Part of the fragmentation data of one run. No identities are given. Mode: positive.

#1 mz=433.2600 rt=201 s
81.0701	84
93.0700	41
95.0856	100
99.0805	45
105.0698	42
107.0856	63
109.1013	97
119.0856	57
121.1013	66
133.1012	52
145.1012	56
147.1168	51
157.1012	52
159.1169	82
171.1169	44
266.1024	56
308.1125	93
379.2997	48
397.2348	76
397.3123	64
415.2449	73
433.2634	64

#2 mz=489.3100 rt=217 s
71.0495	78
81.0700	91
95.0855	100
107.0856	90
109.1011	98
115.0754	72
119.0856	65
121.1011	96
123.1167	73
133.1012	81
145.1012	71
147.1170	70
159.1168	75
180.1013	61
183.1171	83
185.1323	81
199.1481	59
253.1950	70
293.2256	89
309.2208	61
311.2360	76
453.3426	73

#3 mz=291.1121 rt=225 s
81.0701	2
95.0855	2
113.9637	7
131.9742	2
161.0598	7
162.0632	9
213.0923	3
222.0971	3
289.0967	100
291.1123	97

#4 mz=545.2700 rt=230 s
81.0703	6
109.1014	4
121.1012	4
140.0682	18
180.1022	5
393.1531	4
405.1530	5
407.1668	28
408.1696	7
409.1826	76
410.1854	21
425.1791	8
426.1849	4
427.1931	100
428.1964	31
443.1890	4
445.2037	99
446.2068	30
463.2145	34
464.2184	10
481.2234	6
527.3377	4

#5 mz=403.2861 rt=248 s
81.0700	23
93.0699	23
95.0856	31
107.0855	29
109.1012	24
119.0855	19
121.1013	28
133.1010	17
135.1169	20
137.0961	15
145.1013	22
147.1169	26
159.1170	38
173.1325	21
177.1276	20
349.2530	25
367.2639	72
368.2641	22
384.2627	16
385.2743	100
386.2770	31
403.2881	60

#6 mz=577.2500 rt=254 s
95.0855	2
121.0650	2
150.0914	2
165.0184	54
166.0210	5
168.1020	25
180.1019	18
183.0288	43
184.0321	3
191.0341	4
275.1751	3
285.0753	100
286.0785	18
293.1855	16

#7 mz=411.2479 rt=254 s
67.0546	5
69.0703	6
81.0701	9
93.0699	7
95.0857	8
105.0700	6
107.0854	8
109.1012	10
119.0855	5
121.1015	5
133.1013	6
135.1170	5
145.1012	8
147.1168	6
159.1173	8
161.1323	5
169.1008	5
173.1329	5
371.1838	9
391.2318	5
393.2744	8
411.2500	100

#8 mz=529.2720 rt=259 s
81.0699	5
95.0858	4
109.1016	4
395.1673	8
407.1663	9
408.1743	4
409.1826	23
410.1838	6
411.1985	93
412.2017	29
413.1773	7
429.2087	85
430.2119	28
447.2193	100
448.2222	29
465.2299	59
466.2334	20
470.2405	4
483.2398	17
484.2428	5
488.2462	9
511.3417	4

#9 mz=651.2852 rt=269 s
180.1019	54
181.1056	5
240.0323	2
252.0315	8
293.0940	4
303.1146	2
305.0938	4
319.1102	3
321.1255	4
329.0943	5
333.1258	12
347.1053	25
348.1076	4
359.1053	20
360.1078	4
365.1159	100
366.1190	20
377.1159	6
472.1890	11
473.1923	3
526.2004	4
651.2840	17

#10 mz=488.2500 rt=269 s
81.0692	4
95.0856	3
107.0856	3
109.1013	4
119.0853	2
121.1013	3
135.1169	2
395.1664	4
407.1655	4
409.1825	9
410.1879	4
411.1982	56
412.2015	17
413.1780	3
427.1495	3
428.2026	5
429.2086	79
430.2118	24
447.2194	100
448.2226	32
452.2244	3
465.2291	5

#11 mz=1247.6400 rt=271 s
180.1019	40
181.1050	2
252.0316	6
333.1263	8
347.1044	16
359.1049	21
360.1068	2
365.1162	100
366.1192	17
377.1155	4
472.1909	13
651.2840	32
652.2889	9

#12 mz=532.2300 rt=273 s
140.0682	3
159.1167	2
407.1671	2
409.1809	4
427.1927	18
428.1964	6
444.2017	3
445.2036	100
446.2068	30
462.2080	3
463.2138	17
464.2170	5
486.2296	3
491.2095	8
492.2157	2

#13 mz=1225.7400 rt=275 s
105.0697	3
159.1169	4
337.2523	2
355.2632	8
373.2736	9
409.1824	4
427.1928	25
428.1963	5
443.2069	3
445.2035	100
446.2066	19
463.2144	7

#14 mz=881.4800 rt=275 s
105.0698	2
159.1170	4
355.2629	7
373.2742	5
407.1680	2
409.1821	3
413.2675	5
414.2695	4
427.1927	23
428.1962	5
445.2035	100
446.2067	22
463.2148	7
489.3202	3
490.3184	4

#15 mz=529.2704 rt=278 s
307.1136	2
309.1292	2
395.1668	3
409.1828	7
410.1871	2
411.1982	68
412.2016	19
428.2035	3
429.2087	100
430.2119	30
446.2082	12
447.2186	25
448.2215	7
452.2250	4
464.2156	2
465.2286	9
466.2333	2
470.2354	18
471.2379	6
511.3401	3

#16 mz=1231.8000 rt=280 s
363.1749	3
395.1653	3
409.1809	15
410.1888	6
411.1981	100
412.2022	20
428.2029	3
429.2083	56
430.2125	10
443.1886	4
447.2216	7

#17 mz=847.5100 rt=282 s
95.0853	3
135.1165	4
309.2542	3
355.2625	8
356.2659	4
373.2742	4
413.2658	100
414.2698	28
417.1723	4
419.1919	19
420.1939	11
421.1885	11
436.2003	3
437.1980	5
453.2011	3
455.2026	14
455.3119	5
456.1988	3
456.3170	5
457.1946	3
457.3361	29
458.3323	10

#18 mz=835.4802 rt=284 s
285.1844	4
299.1443	5
343.1357	4
355.1721	28
356.1754	6
359.1300	7
371.1663	14
372.1722	4
373.1842	8
377.1423	4
385.1440	8
387.1627	13
409.1821	12
415.1938	6
427.1924	19
428.1957	5
445.2035	100
446.2070	25
463.2137	20
464.2189	5
640.3430	4
835.4788	8

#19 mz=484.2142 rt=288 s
95.0855	3
425.1768	2
443.1875	25
444.1908	6
461.1983	100
462.2018	30
484.2135	4

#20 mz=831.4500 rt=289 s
180.1019	3
355.2625	2
411.2508	10
412.2536	6
437.1949	2
438.1973	6
439.1984	3
441.2973	3
443.1863	29
444.1912	8
459.2016	10
461.1987	100
462.2013	24
484.2111	6

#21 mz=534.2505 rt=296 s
69.0339	7
140.0682	17
141.0716	4
155.0701	3
375.1643	5
409.1831	9
410.1857	4
411.1982	100
412.2018	29
427.1935	7
428.1996	3
429.2087	78
430.2118	25
431.1897	11
432.1909	4
433.1956	5
447.2190	28
448.2228	9
452.2245	7
465.2302	13
466.2331	3
469.2248	3

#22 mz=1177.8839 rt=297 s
81.0700	3
95.0855	3
121.1011	3
135.1167	5
147.1167	3
149.1324	3
161.1325	4
163.1481	3
175.1480	4
189.1636	3
195.1378	5
215.1795	7
221.1537	4
229.1950	3
243.2106	4
247.1690	4
275.2000	3
321.2572	5
339.2682	12
357.2789	100
358.2822	17
375.2892	6

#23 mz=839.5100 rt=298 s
357.2792	6
407.1671	2
409.1819	17
410.1840	5
411.1980	100
412.2014	25
425.1767	6
426.1805	7
427.1921	15
428.1954	6
429.2086	85
430.2122	20
441.1715	2
445.2034	27
446.2067	31
447.2133	15
448.2196	3
465.2261	3

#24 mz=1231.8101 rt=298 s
81.0700	2
357.2790	10
358.2823	3
409.1816	14
410.1912	6
411.1980	100
412.2012	22
427.1915	10
428.2001	6
429.2086	77
430.2118	15
441.1726	2
445.2024	8
446.2065	7
447.2148	9
452.2259	2
465.2194	3

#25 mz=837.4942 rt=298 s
357.2788	3
425.1774	16
426.1803	5
427.1924	5
428.1980	2
443.1881	2
445.2036	100
446.2068	31
447.2091	3
463.2143	4

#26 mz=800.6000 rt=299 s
135.1165	2
147.1166	3
159.1171	2
161.1326	2
213.1637	5
229.1586	2
241.1588	2
285.2204	2
319.2420	7
320.2450	2
337.2522	36
338.2556	12
339.2667	3
355.2632	100
356.2667	35
357.2781	21
358.2817	4
373.2737	61
374.2771	19
408.3107	74
409.3140	25
410.3185	2

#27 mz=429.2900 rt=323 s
69.0702	3
81.0701	4
83.0856	2
95.0855	4
107.0855	4
109.1012	5
115.0366	13
121.1011	4
123.1167	2
149.0962	100
150.0995	32
151.0755	4
151.1021	2
177.0910	3
189.1274	2
289.2157	2
307.2260	2
411.3250	5

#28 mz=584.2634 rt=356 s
211.0865	3
227.1182	5
269.1049	3
271.1073	3
271.1437	2
286.1309	27
287.1344	5
299.1386	100
300.1420	11
584.2625	4

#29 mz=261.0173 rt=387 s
65.0680	6
121.9662	28
152.9849	14
170.9951	28
176.0006	69
194.0112	100
195.0144	12
227.7392	7
238.0008	37

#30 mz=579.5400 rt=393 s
59.0496	5
61.0865	4
117.0912	6
281.2938	21
282.2782	100
283.2827	11
296.2604	17
296.2929	10
299.3060	11
310.3097	25
323.3055	33
324.2892	78
325.2937	10
341.3156	11
579.5451	21

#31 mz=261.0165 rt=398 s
55.9622	3
81.0825	3
121.9659	8
123.1057	4
130.8832	4
152.9851	8
170.9953	8
176.0006	46
178.9870	5
194.0108	100
219.9912	6
238.0006	34

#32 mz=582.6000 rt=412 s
56.8926	3
59.9068	3
66.9204	3
73.0287	3
89.0595	3
173.1196	3
176.8207	4
185.7779	4
281.2955	33
282.2782	100
283.2819	21
299.3045	24
375.7192	3
493.6939	3
537.5339	18
538.5374	16

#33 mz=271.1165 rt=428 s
90.9770	5
92.0328	5
103.0389	7
114.0918	9
162.9981	9
224.9180	7
271.1143	100

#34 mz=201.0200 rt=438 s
56.0500	3
90.9768	15
114.9565	6
121.9663	5
122.9613	2
135.9815	5
137.9801	2
176.9719	2
177.0083	2
178.0038	100
178.9376	7
179.0069	3
201.0192	12

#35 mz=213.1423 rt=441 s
60.0450	2
64.0163	54
81.0703	2
88.0758	15
89.0598	4
104.1067	2
127.9532	100
128.9568	2
129.0483	4
130.9165	8
130.9665	2
145.0429	12
148.9272	76
152.1035	2
171.9432	63
190.0034	14
190.9375	10
190.9877	11
191.0242	8
195.1306	8
197.1108	4
213.1419	57

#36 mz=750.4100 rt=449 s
57.0705	5
59.0498	5
86.0066	2
107.0197	2
124.9476	3
331.1450	4
333.0690	4
427.8423	3
570.1291	3
693.3475	12
709.3811	100
710.3864	53

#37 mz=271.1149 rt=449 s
71.0861	2
82.0121	2
90.9766	4
98.0441	2
111.0664	2
114.0915	2
121.9658	3
135.0029	43
162.9975	14
184.9799	3
187.1323	3
226.9196	3
271.1149	100

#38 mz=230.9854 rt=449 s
90.9767	54
118.9492	9
120.9650	4
121.9653	4
121.9728	13
123.9641	4
123.9724	5
135.0031	5
144.9883	4
148.0867	10
150.0662	11
162.9979	100
163.9883	4
165.9628	13
168.9430	4
184.9799	5
189.1141	4
190.0970	5
190.1341	5
207.0013	12
207.0183	5
208.9480	9

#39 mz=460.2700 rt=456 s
64.9779	2
89.0598	3
90.9770	2
119.0856	100
120.0891	10
129.0549	2
135.0803	27
415.2097	6

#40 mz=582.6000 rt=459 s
64.9779	7
73.0287	4
89.0598	5
90.9767	16
96.9511	3
226.9516	15
234.0198	4
255.2310	5
281.2944	33
282.2776	100
283.2834	9
299.3054	31
331.0899	4
455.8236	5
523.4641	4
537.5351	17

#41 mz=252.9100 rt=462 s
90.9767	3
121.9662	13
126.8665	6
130.9662	4
140.9911	3
144.9822	3
148.9772	72
162.9929	5
171.9932	3
184.8889	2
185.9037	7
186.0079	2
189.0083	3
203.0239	7
204.0194	100
212.0242	7
227.0358	4
229.0403	3
229.8937	8
229.9237	9
230.0361	6
231.0560	5

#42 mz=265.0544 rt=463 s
105.9537	9
121.9663	7
123.9644	49
138.9928	11
140.9909	8
141.9750	9
144.9823	10
145.9863	6
146.9804	100
155.9748	7
162.9926	7
164.9910	50
179.0354	9
181.0035	7
182.0063	6
183.0016	88
192.9973	7
206.0174	40
206.0354	10
208.0333	7
241.9061	6
242.0354	8

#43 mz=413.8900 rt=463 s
90.9769	10
113.9639	6
208.8832	15
226.8945	13
228.0192	6
236.8780	15
254.8886	6
264.8725	32
282.8828	12
292.0618	19
297.8159	12
308.8083	11
316.8006	5
317.0568	94
333.0882	40
336.8018	6
344.7970	31
349.8102	10
366.8142	6
367.8175	6
374.1152	100
384.8235	6

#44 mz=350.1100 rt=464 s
178.8663	3
180.8639	2
210.0091	2
227.0354	8
228.0195	4
229.0146	5
251.0349	2
258.8774	6
260.8748	4
268.0616	100
269.0650	13
284.8557	4
286.8539	4
302.8667	11
304.8637	8
309.0877	42
310.0920	6

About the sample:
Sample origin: Rattus norvegicus
Mass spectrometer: Q Exactive
Material: feces
Study: ONR RatStudy
MassIVE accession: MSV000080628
